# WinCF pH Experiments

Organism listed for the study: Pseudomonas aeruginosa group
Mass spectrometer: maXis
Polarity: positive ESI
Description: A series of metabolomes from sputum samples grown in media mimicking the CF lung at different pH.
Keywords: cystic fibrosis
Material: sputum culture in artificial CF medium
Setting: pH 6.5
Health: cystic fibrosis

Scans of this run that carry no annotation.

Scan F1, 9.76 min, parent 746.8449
184.072 100
603.527 26
746.844 21
394.339 15
185.080 14
265.171 13
744.829 12
113.128 9
184.104 9
305.175 9

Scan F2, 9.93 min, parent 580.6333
254.281 100
282.314 53
536.574 41
256.260 35
191.185 27
492.547 21
525.591 20
580.635 18
284.294 16
537.580 16

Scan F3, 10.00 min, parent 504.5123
504.513 100
501.521 24
166.100 22
501.476 22
199.136 22
383.337 22
107.088 20
458.402 19
256.258 18
389.334 18

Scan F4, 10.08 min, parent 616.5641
616.564 100
515.399 10
220.181 9
363.173 8
614.563 8
310.344 7
221.188 7
273.043 7
614.517 7
221.123 7

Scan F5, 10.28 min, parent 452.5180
452.517 100
198.219 13
243.288 12
226.257 11
368.450 11
405.324 11
166.113 11
229.265 10
105.071 10
227.229 10

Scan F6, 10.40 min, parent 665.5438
276.123 100
294.131 31
204.137 27
286.303 18
663.621 16
278.129 15
662.754 12
149.141 12
134.091 12
254.278 11

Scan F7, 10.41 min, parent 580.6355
254.283 100
282.314 57
284.290 30
255.285 26
492.548 24
256.263 22
577.432 21
578.432 18
511.556 15
269.304 13

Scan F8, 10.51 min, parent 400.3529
400.353 100
184.076 12
349.796 12
161.093 11
271.160 11
150.091 10
119.084 9
178.132 9
309.173 9
355.151 9

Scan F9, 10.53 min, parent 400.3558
400.354 100
159.119 13
170.197 9
395.965 9
287.236 9
339.335 8
289.125 8
341.205 8
165.125 8
300.132 8

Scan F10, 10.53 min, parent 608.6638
282.313 100
520.575 36
268.294 32
283.318 30
284.292 30
608.669 27
521.571 16
591.617 16
162.099 15
506.558 14

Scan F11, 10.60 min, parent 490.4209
254.245 100
490.422 40
255.251 21
487.166 15
133.092 15
162.090 15
256.248 14
123.117 14
149.059 13
237.102 13

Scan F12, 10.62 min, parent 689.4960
689.494 100
124.082 18
619.538 17
686.745 17
687.555 14
317.319 13
307.259 11
355.071 11
297.135 11
264.278 10

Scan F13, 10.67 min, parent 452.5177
452.519 100
436.484 11
450.460 8
284.025 6
122.855 6
254.283 6
449.954 6
310.318 6
242.280 5
202.224 5

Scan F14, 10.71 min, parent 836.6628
836.662 100
196.099 8
424.452 8
120.968 8
292.046 8
184.075 7
550.583 7
375.217 7
766.590 7
832.621 7

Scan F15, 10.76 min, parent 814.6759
264.266 100
634.614 62
616.601 57
184.073 41
339.282 40
252.262 25
604.606 24
796.658 23
617.605 22
370.363 16

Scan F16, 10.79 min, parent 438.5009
438.500 100
284.293 13
149.139 7
200.110 6
243.288 6
135.027 6
209.080 6
124.094 6
221.175 5
140.095 5

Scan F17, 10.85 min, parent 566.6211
282.313 100
564.603 58
566.620 35
284.293 30
283.316 24
564.518 22
520.582 22
285.299 20
254.284 17
268.301 16

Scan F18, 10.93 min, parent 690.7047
687.601 100
690.702 46
688.612 35
688.924 14
689.095 13
686.756 11
539.718 11
686.607 10
148.166 10
133.118 9

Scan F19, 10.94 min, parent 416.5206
166.139 100
124.121 98
371.323 93
243.177 89
151.179 87
352.733 87
375.411 84
409.199 84
140.034 75
265.275 75

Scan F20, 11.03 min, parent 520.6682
189.109 100
361.782 96
439.440 74
473.508 67
137.135 64
504.681 64
506.666 64
273.340 62
517.693 62
263.194 61

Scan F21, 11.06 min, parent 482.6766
482.676 100
480.697 21
464.657 19
480.655 19
135.177 9
339.079 8
122.097 7
204.100 7
100.138 6
464.205 6

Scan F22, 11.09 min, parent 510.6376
508.657 100
254.321 11
258.320 7
256.300 5
286.351 4
296.368 4
257.301 3

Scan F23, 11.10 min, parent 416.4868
416.482 100
135.029 20
122.100 15
298.329 15
383.255 14
193.100 13
161.041 13
231.091 13
135.135 13
108.113 12

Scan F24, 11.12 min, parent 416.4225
416.424 100
192.075 18
159.158 17
397.421 16
166.108 16
353.403 15
347.086 15
352.398 15
378.411 15
198.990 14

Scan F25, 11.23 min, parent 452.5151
452.515 100
226.252 11
254.284 8
230.249 8
197.199 7
341.713 7
397.760 7
258.276 7
193.039 6
213.216 6

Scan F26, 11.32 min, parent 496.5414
494.559 100
496.540 76
254.280 39
255.288 29
282.312 16
242.280 16
286.310 15
226.256 13
240.267 12
120.070 10

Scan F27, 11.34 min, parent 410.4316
158.153 100
410.434 73
343.220 33
137.057 26
144.134 25
182.198 25
159.154 23
109.061 22
349.338 22
149.022 21

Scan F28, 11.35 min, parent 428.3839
428.386 100
175.110 16
174.989 15
219.200 15
298.185 15
174.054 14
334.359 13
374.393 12
229.101 12
158.963 12

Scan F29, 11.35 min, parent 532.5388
532.544 100
270.310 19
124.082 17
466.439 12
306.313 12
530.355 12
303.162 12
165.066 11
360.222 11
529.437 11

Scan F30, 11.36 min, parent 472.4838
472.481 100
469.541 27
340.326 20
116.077 14
166.096 14
443.323 14
118.086 14
208.895 14
409.462 14
121.103 13

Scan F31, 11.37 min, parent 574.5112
574.515 100
301.144 18
572.581 15
572.514 14
277.221 12
263.159 12
303.162 11
248.084 11
292.256 10
152.063 9

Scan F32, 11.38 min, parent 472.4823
472.487 100
124.086 16
469.535 15
234.156 14
380.413 12
205.034 11
340.322 11
135.000 11
220.167 11
405.293 11

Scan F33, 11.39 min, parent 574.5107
574.511 100
291.261 14
231.091 12
313.268 12
249.178 12
571.527 11
515.456 11
565.698 11
123.037 11
312.284 11

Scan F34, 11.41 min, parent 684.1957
359.024 100
355.068 68
429.084 58
356.068 46
299.058 46
239.093 34
360.026 31
619.522 23
430.089 22
431.084 22

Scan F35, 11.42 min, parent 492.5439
492.545 100
242.280 41
409.450 21
490.522 17
270.305 14
457.249 14
136.081 13
352.107 13
270.273 13
123.116 12

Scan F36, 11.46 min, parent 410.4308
158.152 100
410.433 74
159.158 9
172.168 8
186.215 8
140.138 7
270.278 7
242.238 7
187.182 7
219.056 7

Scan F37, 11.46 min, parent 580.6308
254.280 100
282.312 85
492.546 34
283.316 21
255.284 20
493.548 20
284.293 19
510.549 15
268.296 15
264.270 13

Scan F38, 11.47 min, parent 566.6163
282.309 100
520.578 27
564.619 16
283.318 15
284.288 13
566.613 13
521.583 12
264.268 11
269.297 10
268.295 9

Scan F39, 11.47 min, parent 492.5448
492.545 100
270.272 16
270.314 12
124.084 11
474.846 11
444.360 10
254.281 10
177.091 10
440.484 10
478.535 10

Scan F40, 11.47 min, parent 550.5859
264.264 100
550.588 66
282.313 28
278.280 25
265.267 20
254.281 18
268.297 16
464.510 15
282.275 15
252.263 12

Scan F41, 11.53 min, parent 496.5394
494.560 100
254.282 78
496.541 75
465.509 22
242.278 22
226.249 19
282.312 16
493.544 14
175.034 12
272.299 12

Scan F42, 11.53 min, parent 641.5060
264.264 100
641.507 75
265.265 56
252.265 44
283.267 27
574.498 21
124.080 20
639.409 20
111.027 17
186.975 16

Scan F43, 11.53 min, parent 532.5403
532.539 100
347.164 13
158.150 12
252.272 12
148.118 11
151.072 11
209.105 11
139.098 11
264.256 10
343.224 10

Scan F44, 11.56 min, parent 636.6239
264.267 100
265.265 31
282.276 30
252.265 19
282.313 13
268.260 12
510.557 10
602.747 9
520.584 8
208.880 8

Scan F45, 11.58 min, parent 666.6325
264.265 100
282.277 64
252.263 36
265.262 35
663.739 26
283.278 25
384.383 21
214.771 21
310.312 21
93.089 19

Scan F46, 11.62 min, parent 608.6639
282.312 100
284.292 29
520.577 20
264.260 14
283.317 12
608.657 10
296.328 9
254.280 8
520.654 8
521.578 8

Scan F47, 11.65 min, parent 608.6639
282.312 100
283.317 29
284.292 26
520.574 23
538.589 15
492.541 9
285.296 8
521.583 7
466.524 7
436.484 7

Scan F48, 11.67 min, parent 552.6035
550.586 100
254.282 70
282.309 61
552.602 49
284.293 48
534.552 43
265.270 36
226.249 33
270.310 31
270.277 22

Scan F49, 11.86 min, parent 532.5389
532.539 100
282.976 13
529.549 13
530.565 13
287.306 11
163.141 11
199.000 11
530.529 11
165.095 10
258.927 10

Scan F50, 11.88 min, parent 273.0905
230.137 100
149.075 33
172.087 27
148.086 25
126.105 20
189.112 20
132.079 19
176.087 18
107.059 17
199.098 17

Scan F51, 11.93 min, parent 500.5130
500.513 100
124.087 17
498.546 16
49.929 15
67.943 15
219.027 14
321.146 14
317.321 14
256.292 13
117.090 13

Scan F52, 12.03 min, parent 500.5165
500.518 100
251.063 16
198.222 16
167.106 15
242.937 15
442.108 14
124.085 14
216.933 14
179.063 14
229.147 14

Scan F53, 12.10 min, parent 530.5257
530.522 100
527.641 43
266.283 38
143.106 37
528.398 32
301.144 32
179.116 31
437.332 31
208.142 30
441.232 30

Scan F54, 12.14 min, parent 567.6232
264.268 100
282.314 62
464.518 42
282.278 27
284.295 26
520.582 24
268.303 23
254.283 22
508.546 22
265.270 22

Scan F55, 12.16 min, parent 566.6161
282.316 100
284.293 34
254.282 22
283.318 22
264.270 21
520.580 20
464.519 14
508.552 14
285.301 12
311.296 11

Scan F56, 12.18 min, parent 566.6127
282.316 100
264.268 50
284.292 46
464.520 32
254.285 29
520.584 28
268.298 21
283.320 19
252.268 17
465.529 15

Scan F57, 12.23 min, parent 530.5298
530.529 100
528.553 24
228.136 11
429.237 10
268.312 10
528.621 10
367.308 9
413.165 9
516.498 9
120.984 9

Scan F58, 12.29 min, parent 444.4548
444.454 100
329.217 13
292.069 13
166.097 12
170.998 12
137.093 11
407.244 11
273.151 10
330.190 10
301.144 10

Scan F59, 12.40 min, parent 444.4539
444.455 100
399.341 12
82.906 11
129.055 11
125.075 10
361.305 10
303.241 10
150.107 9
124.081 9
134.070 8

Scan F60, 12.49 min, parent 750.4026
709.376 100
711.379 40
712.376 35
710.379 34
746.837 22
747.851 14
466.499 13
522.583 12
508.541 12
494.557 11

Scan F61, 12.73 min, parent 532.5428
532.544 100
270.309 21
530.390 21
530.521 20
529.551 19
271.154 16
133.089 15
488.330 14
149.130 14
326.338 14

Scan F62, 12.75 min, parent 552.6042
282.315 100
254.281 56
550.600 25
550.616 21
268.296 15
226.251 14
228.261 12
283.317 11
464.521 11
296.330 10

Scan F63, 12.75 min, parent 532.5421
532.543 100
530.517 15
529.548 14
529.944 12
487.377 11
280.293 11
161.877 11
240.277 10
254.311 10
367.367 10

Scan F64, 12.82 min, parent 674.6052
674.603 100
292.300 28
97.080 22
124.086 21
179.071 20
277.174 19
264.311 18
447.324 18
522.599 18
657.767 17

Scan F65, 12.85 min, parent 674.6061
674.606 100
264.261 24
672.613 21
383.236 18
671.615 17
482.527 16
310.305 15
289.033 15
494.593 15
298.267 14

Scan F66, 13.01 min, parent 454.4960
454.493 100
452.473 21
226.249 19
254.285 17
436.488 15
282.311 14
228.272 14
435.259 13
225.136 13
365.106 12

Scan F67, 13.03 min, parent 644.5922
644.591 100
111.090 10
154.083 7
262.278 7
135.006 7
642.458 7
487.521 6
108.084 6
372.025 6
112.071 6

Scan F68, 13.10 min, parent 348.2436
230.158 100
148.100 41
231.157 19
149.105 12
206.158 12
230.192 10
163.011 8
215.152 7
191.117 7
57.899 6

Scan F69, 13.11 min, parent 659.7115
124.097 100
125.096 13
216.945 12
77.891 10
311.194 10
258.945 10
247.066 9
523.098 9
159.019 9
253.108 9

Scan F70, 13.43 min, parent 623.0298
623.032 100
477.993 49
50.993 30
344.996 25
541.008 24
373.965 23
145.988 22
102.066 21
465.875 21
265.269 21

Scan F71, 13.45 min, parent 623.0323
623.029 100
540.006 84
558.019 49
441.803 34
457.321 33
129.102 31
385.343 31
586.345 31
420.837 30
358.803 29

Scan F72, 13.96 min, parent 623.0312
540.002 100
623.025 86
477.991 49
348.742 26
441.248 24
476.915 24
603.723 23
293.197 22
471.120 21
341.196 21
